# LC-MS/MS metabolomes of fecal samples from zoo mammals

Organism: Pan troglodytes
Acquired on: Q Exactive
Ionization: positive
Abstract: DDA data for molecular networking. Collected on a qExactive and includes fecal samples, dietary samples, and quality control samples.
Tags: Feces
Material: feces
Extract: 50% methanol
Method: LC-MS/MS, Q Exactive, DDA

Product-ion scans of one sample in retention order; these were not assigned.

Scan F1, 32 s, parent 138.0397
56.965  44, 84.081  5, 84.960  77, 90.948  6
97.991  5, 100.024  9, 102.970  10, 103.024  6
115.024  41, 133.035  100, 134.036  5

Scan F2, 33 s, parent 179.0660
133.034  28, 151.045  6, 156.050  11, 161.029  100

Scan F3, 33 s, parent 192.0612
100.024  7, 110.009  16, 128.019  100, 146.030  15
151.035  5, 164.984  11

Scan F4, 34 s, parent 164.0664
82.014  7, 100.024  37, 105.022  12, 118.035  14
123.032  5, 135.032  100, 136.035  7, 153.042  36

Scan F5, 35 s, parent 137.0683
62.982  47, 88.997  7, 104.992  100, 137.069  56

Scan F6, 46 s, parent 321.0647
149.012  4, 172.952  7, 199.008  10, 211.008  12
228.979  100, 229.018  73, 246.988  47

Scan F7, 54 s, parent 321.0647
149.012  4, 199.008  17, 211.008  17, 228.022  5
228.980  62, 229.018  100, 246.983  36

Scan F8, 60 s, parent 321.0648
149.012  6, 154.982  5, 184.028  5, 191.022  7
199.007  13, 202.038  6, 211.008  14, 228.022  5
228.981  45, 229.018  100, 246.979  37

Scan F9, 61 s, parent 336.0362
157.990  4, 164.984  4, 177.992  10, 206.995  100
213.932  6, 217.003  20, 230.011  5

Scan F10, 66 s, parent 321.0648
149.012  6, 154.982  5, 184.028  6, 191.023  9
199.008  18, 202.039  7, 211.008  18, 228.023  6
228.977  49, 229.018  100, 246.979  39

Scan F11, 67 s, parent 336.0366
164.985  6, 177.992  14, 206.995  100, 213.932  8
217.003  15, 230.011  6

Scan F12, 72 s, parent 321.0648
149.012  7, 191.023  4, 199.008  18, 211.008  14
228.023  5, 228.977  37, 229.018  100, 246.979  45

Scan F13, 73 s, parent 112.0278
56.965  15, 75.010  20, 84.015  100, 90.015  6
93.020  79, 99.020  4

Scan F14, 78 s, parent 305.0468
113.060  5, 175.045  16, 209.060  4, 213.002  100
231.001  14

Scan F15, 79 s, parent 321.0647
149.012  4, 199.008  12, 211.008  11, 228.022  4
228.977  23, 229.018  100, 246.979  26

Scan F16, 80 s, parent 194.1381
109.959  11, 112.991  9, 131.002  33, 135.044  13
148.076  15, 148.990  7, 149.012  49, 149.992  16
150.990  15, 153.041  8, 164.985  45, 165.987  100
166.985  31, 167.022  16, 177.007  18

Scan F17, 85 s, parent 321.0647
199.008  13, 211.008  13, 221.010  33, 228.977  20
229.018  100, 246.979  30

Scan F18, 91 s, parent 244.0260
164.984  15, 203.000  13, 221.011  100

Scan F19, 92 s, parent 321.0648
199.008  16, 211.008  15, 221.011  17, 228.967  14
229.018  100, 246.979  24

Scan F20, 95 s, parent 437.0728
164.985  7, 203.000  15, 221.011  100, 221.088  6
357.063  7, 401.052  35

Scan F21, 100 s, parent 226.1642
60.058  5, 121.065  7, 143.919  21, 152.987  7
164.984  13, 179.001  7, 184.948  100, 197.011  19
200.129  6, 207.054  5, 208.061  7, 210.754  5

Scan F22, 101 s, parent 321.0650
199.008  14, 211.007  17, 228.969  24, 229.018  100
239.049  4, 246.978  39, 257.060  17

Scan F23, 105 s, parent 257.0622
57.070  4, 98.880  4, 181.865  4, 192.065  21
198.994  6, 219.054  21, 221.012  7, 229.005  8
237.063  22, 238.072  5, 239.051  6, 257.063  100

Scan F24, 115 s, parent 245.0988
70.065  1, 86.096  2, 100.076  1, 143.058  2
164.985  13, 170.914  4, 180.065  1, 188.925  12
196.930  8, 200.091  5, 203.088  2, 214.940  23
221.010  1, 221.087  1, 221.931  2, 226.940  1
227.102  1, 245.099  100

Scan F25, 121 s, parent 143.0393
97.008  13, 97.065  5, 98.060  12, 102.013  8
102.022  4, 118.968  5, 120.024  100

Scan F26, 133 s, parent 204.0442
81.000  4, 121.958  6, 133.008  5, 144.065  5
145.007  34, 151.018  7, 163.018  100, 181.028  50
186.058  9

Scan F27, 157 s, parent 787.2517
445.219  38, 507.173  10, 577.261  94, 639.217  35
657.228  100

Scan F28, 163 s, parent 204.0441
121.958  8, 133.008  6, 145.008  31, 145.065  6
151.018  9, 163.018  100, 181.029  43

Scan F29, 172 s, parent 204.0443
121.958  8, 133.008  4, 139.982  4, 145.008  33
151.018  8, 163.018  100, 181.029  43

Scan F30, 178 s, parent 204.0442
121.958  9, 133.008  5, 145.008  34, 151.018  9
163.018  100, 181.029  41

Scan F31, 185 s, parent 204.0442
121.958  13, 133.008  4, 139.982  5, 145.007  37
151.018  10, 163.018  100, 181.029  43

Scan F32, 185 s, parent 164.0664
82.014  17, 100.024  100, 105.033  10, 115.087  25
118.035  30, 121.958  12, 123.040  9, 123.955  10
131.002  6, 132.049  5, 141.050  4, 149.012  12

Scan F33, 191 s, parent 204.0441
121.958  12, 133.008  6, 139.982  5, 145.007  37
151.018  9, 163.018  100, 181.029  46

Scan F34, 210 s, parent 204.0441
121.958  13, 139.982  4, 140.036  5, 145.008  32
149.041  6, 151.018  8, 162.058  5, 163.018  100
181.029  43

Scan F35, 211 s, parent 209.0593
84.960  20, 123.023  22, 125.986  6, 133.008  8
135.023  79, 143.997  4, 148.076  94, 149.079  20
153.034  28, 161.039  11, 173.039  41, 191.049  8
209.060  100

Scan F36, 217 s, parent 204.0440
121.958  16, 133.007  5, 145.008  36, 151.018  9
163.018  100, 181.029  44

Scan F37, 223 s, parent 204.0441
121.958  16, 139.982  5, 145.008  34, 151.018  10
163.018  100, 181.029  42

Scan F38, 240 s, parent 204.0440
121.958  18, 133.007  5, 145.007  33, 151.018  8
162.030  4, 163.018  100, 181.029  45

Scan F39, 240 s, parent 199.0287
74.096  15, 97.008  8, 100.076  5, 106.992  50
115.964  10, 125.002  100, 128.951  6, 148.018  6
158.003  75, 176.013  29

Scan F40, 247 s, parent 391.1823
149.023  32, 206.042  69, 221.066  31, 222.073  4
234.073  35, 391.183  100

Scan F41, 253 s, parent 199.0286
74.096  13, 97.008  10, 106.992  48, 115.964  11
125.002  100, 128.951  6, 130.008  4, 148.018  6
158.003  82, 176.013  30

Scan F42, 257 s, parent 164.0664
82.014  19, 100.024  100, 105.033  7, 115.087  23
118.035  33, 121.958  9, 123.040  13, 123.955  6
131.002  4, 141.051  4, 149.012  11, 164.070  5

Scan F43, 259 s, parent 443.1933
241.074  17, 259.085  100, 277.095  80, 282.101  8
443.195  8

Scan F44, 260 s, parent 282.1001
84.960  24, 199.039  34, 217.050  100, 218.053  14
235.060  19, 240.066  7, 241.075  20, 259.085  40
277.096  24

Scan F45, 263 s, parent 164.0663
82.014  19, 100.024  100, 105.033  7, 115.087  18
118.035  32, 121.958  7, 123.040  14, 123.955  6
141.051  5, 149.012  9

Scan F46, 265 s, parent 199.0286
74.096  12, 97.008  11, 106.992  49, 115.964  14
125.002  100, 128.950  7, 130.008  5, 148.018  7
158.003  78, 176.013  30

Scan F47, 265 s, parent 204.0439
121.958  25, 133.007  5, 139.969  4, 139.981  4
145.007  35, 151.018  8, 162.031  5, 163.018  100
181.028  44

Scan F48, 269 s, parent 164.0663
82.014  17, 100.024  100, 105.033  8, 115.087  27
118.035  37, 121.958  9, 123.040  13, 123.955  6
132.049  4, 141.051  6, 149.012  13

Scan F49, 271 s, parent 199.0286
74.096  14, 97.008  10, 106.992  51, 115.964  17
125.002  100, 128.951  5, 130.008  5, 148.018  6
158.003  84, 176.013  30

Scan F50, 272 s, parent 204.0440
121.958  29, 139.969  5, 139.981  4, 145.007  33
151.018  7, 162.031  6, 163.018  100, 181.029  41

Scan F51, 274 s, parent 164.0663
82.014  17, 100.024  100, 105.033  7, 115.087  30
118.035  37, 121.958  8, 123.040  14, 123.955  6
131.001  4, 132.049  4, 141.051  7, 149.012  14

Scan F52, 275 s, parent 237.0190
90.947  5, 95.085  6, 107.950  5, 125.960  7
131.950  5, 145.966  6, 149.961  18, 151.977  18
163.977  24, 167.994  24, 172.978  10, 173.077  26
177.992  100, 179.971  6, 189.992  5, 191.087  17
197.117  12, 208.003  4

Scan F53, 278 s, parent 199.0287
74.096  11, 97.007  11, 100.076  4, 106.992  49
115.964  20, 125.002  100, 128.951  7, 130.008  6
148.018  7, 158.003  81, 176.013  29

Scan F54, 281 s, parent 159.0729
56.965  6, 58.065  6, 95.031  13, 97.007  4
104.036  100, 106.992  7, 113.041  71, 115.087  5
116.046  25, 117.960  14, 118.047  7, 125.003  13
125.051  8, 127.052  45, 135.023  6, 136.058  15

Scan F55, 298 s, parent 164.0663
82.014  18, 100.024  100, 105.033  6, 115.087  18
118.035  28, 121.958  7, 123.040  13, 123.955  5
141.051  6, 149.012  9

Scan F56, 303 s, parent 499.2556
269.106  14, 287.116  91, 305.127  100, 310.133  6
328.144  7, 499.255  11

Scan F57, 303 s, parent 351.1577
269.106  17, 287.116  95, 305.127  100, 310.133  9
328.142  6

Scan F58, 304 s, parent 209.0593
84.960  100, 102.970  14, 120.981  4, 123.023  18
125.954  5, 125.986  32, 133.007  7, 135.023  65
143.997  27, 153.034  23, 161.039  9, 173.039  39
191.049  7, 209.060  90

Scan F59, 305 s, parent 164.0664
82.014  19, 100.024  100, 105.033  6, 115.087  24
118.035  34, 121.958  7, 123.040  15, 123.955  4
131.002  5, 132.049  4, 141.050  5, 149.012  10

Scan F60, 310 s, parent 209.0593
84.960  100, 102.970  16, 123.023  14, 125.954  4
125.986  30, 133.008  5, 135.023  55, 143.997  28
153.034  19, 161.039  5, 173.039  29, 191.049  6
209.060  67

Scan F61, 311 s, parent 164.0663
82.014  18, 100.024  100, 105.033  7, 115.087  18
118.035  32, 121.958  6, 123.040  14, 123.955  5
131.002  4, 141.051  6, 149.012  9

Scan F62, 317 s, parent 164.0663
82.014  18, 100.024  100, 105.033  6, 115.087  29
118.035  35, 121.958  7, 123.040  15, 123.955  4
131.001  5, 132.049  4, 141.051  7, 149.012  15

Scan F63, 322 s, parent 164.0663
82.014  17, 100.024  100, 105.033  6, 107.049  4
115.087  27, 118.035  37, 121.958  7, 123.040  15
123.955  5, 131.001  5, 141.051  8, 149.012  14

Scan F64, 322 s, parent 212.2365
56.965  8, 88.953  12, 121.957  7, 129.935  5
130.933  7, 130.958  25, 131.002  45, 143.065  5
147.945  5, 148.944  7, 148.969  33, 149.012  100
152.071  47, 161.076  6, 167.022  19, 172.028  10
200.105  8, 212.237  28

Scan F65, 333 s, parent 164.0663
82.014  18, 100.024  100, 105.033  5, 115.087  30
118.035  34, 121.958  6, 123.040  16, 131.002  5
141.051  7, 149.012  14

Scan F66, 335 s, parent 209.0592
84.960  100, 102.970  15, 117.959  8, 120.981  5
123.023  8, 125.953  4, 125.986  32, 135.023  31
143.997  28, 153.034  11, 173.039  19, 191.049  4
209.060  41

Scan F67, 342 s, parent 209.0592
84.960  100, 102.970  14, 117.960  7, 120.981  4
123.023  8, 125.954  5, 125.986  30, 135.023  26
143.997  28, 153.034  10, 173.039  16, 209.060  36

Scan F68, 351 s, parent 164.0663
82.014  18, 100.024  100, 105.033  6, 115.087  15
118.035  32, 121.958  7, 123.040  14, 141.051  5
149.012  8

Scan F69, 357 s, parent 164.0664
82.014  17, 100.024  100, 105.033  6, 115.087  24
118.035  36, 121.958  5, 123.040  16, 131.002  5
141.051  7, 149.012  11

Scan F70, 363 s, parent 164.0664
82.014  21, 100.024  100, 105.033  6, 115.087  16
118.035  33, 121.958  5, 123.040  16, 141.051  6
149.012  8

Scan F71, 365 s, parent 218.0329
56.965  5, 81.000  10, 131.002  33, 135.926  39
138.128  6, 149.012  100, 152.964  7, 153.937  65
167.023  19, 171.947  6, 172.028  9, 176.953  11
176.972  8, 177.007  64, 195.017  15, 195.072  27

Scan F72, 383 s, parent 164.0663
82.014  19, 100.024  100, 105.033  5, 115.087  16
118.035  31, 121.958  5, 123.040  16, 141.051  6
149.012  8

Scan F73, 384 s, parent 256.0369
57.070  7, 70.911  6, 92.942  7, 113.071  100
134.136  6, 170.024  11, 171.021  91, 187.016  67
189.032  60, 191.043  13, 205.028  9, 209.053  37
212.048  8, 214.975  14, 215.011  59, 232.024  7
232.984  17, 233.021  33

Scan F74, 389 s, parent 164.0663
82.014  19, 100.024  100, 105.034  7, 115.087  12
118.035  31, 121.958  4, 123.040  16, 141.051  6
149.012  5
